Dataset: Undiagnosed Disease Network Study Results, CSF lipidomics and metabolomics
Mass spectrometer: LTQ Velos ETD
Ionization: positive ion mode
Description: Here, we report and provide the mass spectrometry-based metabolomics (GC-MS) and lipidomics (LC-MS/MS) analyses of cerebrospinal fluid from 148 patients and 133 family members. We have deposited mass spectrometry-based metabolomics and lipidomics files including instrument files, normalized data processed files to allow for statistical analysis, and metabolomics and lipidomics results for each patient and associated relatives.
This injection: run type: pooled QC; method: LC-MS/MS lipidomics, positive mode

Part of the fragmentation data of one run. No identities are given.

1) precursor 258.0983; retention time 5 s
# m/z	Rel. Int. (%)
101.1378	2
131.1545	4
182.0749	2
197.1888	2
198.1107	3
199.0972	3
200.1493	5
212.2633	6
213.0830	5
216.2489	2
217.0877	1
223.2109	15
225.1773	1
226.2173	3
229.0754	1
230.2784	6
240.0277	30
241.1936	100

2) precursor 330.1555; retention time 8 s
# m/z	Rel. Int. (%)
137.1209	2
145.1127	1
169.1569	3
186.2046	5
207.0781	4
244.8930	2
253.1807	4
256.2066	1
267.1151	2
270.3289	2
271.0504	2
272.0805	1
285.1062	1
295.1424	3
312.2286	8
313.1236	24
313.9884	1
330.1570	100

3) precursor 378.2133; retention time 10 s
# m/z	Rel. Int. (%)
97.1184	39
99.1019	47
101.0686	17
111.1203	13
113.0797	23
115.1411	20
125.1192	13
157.0037	22
167.0115	11
181.1137	10
248.1940	14
290.0823	9
315.1199	20
317.3116	9
320.1176	20
343.2024	36
360.2794	70
361.1420	100

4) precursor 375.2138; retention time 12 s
# m/z	Rel. Int. (%)
165.0946	6
237.1262	7
255.1882	12
271.2206	7
277.1870	7
287.2304	13
291.0343	9
293.1720	7
313.2682	7
315.0462	13
316.2081	7
317.1476	12
319.1718	13
330.9654	7
333.1170	7
340.1691	7
357.1465	100
358.1872	42

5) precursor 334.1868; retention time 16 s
# m/z	Rel. Int. (%)
97.0568	41
99.1030	20
101.0635	57
109.0613	33
111.1258	18
113.0451	37
115.0351	27
123.1374	31
131.1365	14
149.1222	27
157.1401	21
167.1339	22
169.0909	30
171.0614	41
267.1934	15
299.2206	24
316.1910	27
317.2231	100

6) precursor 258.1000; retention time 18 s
# m/z	Rel. Int. (%)
83.0750	2
131.1085	2
141.1218	2
154.1732	2
172.0145	2
186.1478	3
188.0347	2
194.9662	4
198.0215	7
199.1776	4
212.1264	2
213.1197	12
214.0707	2
216.1244	7
223.1643	9
240.2603	15
241.0891	100
258.1013	70

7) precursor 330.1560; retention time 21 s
# m/z	Rel. Int. (%)
145.0553	5
167.2036	4
169.1415	8
186.1820	14
197.2469	4
207.1553	9
252.2740	5
253.2425	17
255.2067	5
258.2741	5
267.1121	11
270.1783	9
272.1523	7
285.2020	7
295.1028	19
311.3304	9
312.1799	21
313.0880	100

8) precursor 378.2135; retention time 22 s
# m/z	Rel. Int. (%)
97.1130	34
99.0722	17
101.0634	17
109.1304	15
113.0330	24
115.0638	24
156.9789	26
231.1470	11
258.7956	11
301.2971	13
314.9288	16
318.2347	15
320.1150	14
321.1155	12
337.1308	12
343.2020	29
360.1981	55
361.1077	100

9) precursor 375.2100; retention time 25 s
# m/z	Rel. Int. (%)
225.2216	7
255.1573	12
273.0389	6
277.0604	9
280.1514	7
287.0417	14
298.2657	6
315.0186	22
316.8597	31
319.0704	28
329.0792	8
331.1428	16
339.2166	27
340.1465	7
347.1999	10
357.1920	100
358.1635	44
366.1223	6

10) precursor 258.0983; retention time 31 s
# m/z	Rel. Int. (%)
113.1324	1
128.0681	2
142.9249	2
154.1989	1
174.0614	3
180.1875	2
199.1926	3
200.0489	4
212.1657	6
213.0452	4
213.9763	2
215.0579	2
216.0951	5
216.8660	1
223.2305	3
230.0691	6
240.0746	23
241.0807	100

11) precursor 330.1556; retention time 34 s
# m/z	Rel. Int. (%)
145.0985	5
169.0758	8
186.1079	15
198.1746	3
207.1862	12
244.9971	5
252.1329	3
253.2068	14
255.3200	3
256.2155	7
270.1519	7
272.2348	8
284.8722	6
285.9156	3
287.2978	3
295.2090	11
312.0926	20
313.1968	100

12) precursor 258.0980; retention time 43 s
# m/z	Rel. Int. (%)
113.0401	2
129.1252	1
143.1090	1
169.1345	2
170.1065	1
186.1126	1
188.2177	1
198.1815	3
200.2014	1
201.2039	1
208.1409	3
213.1232	3
215.1632	2
222.2434	2
223.0324	4
226.2097	1
240.1851	21
241.1471	100
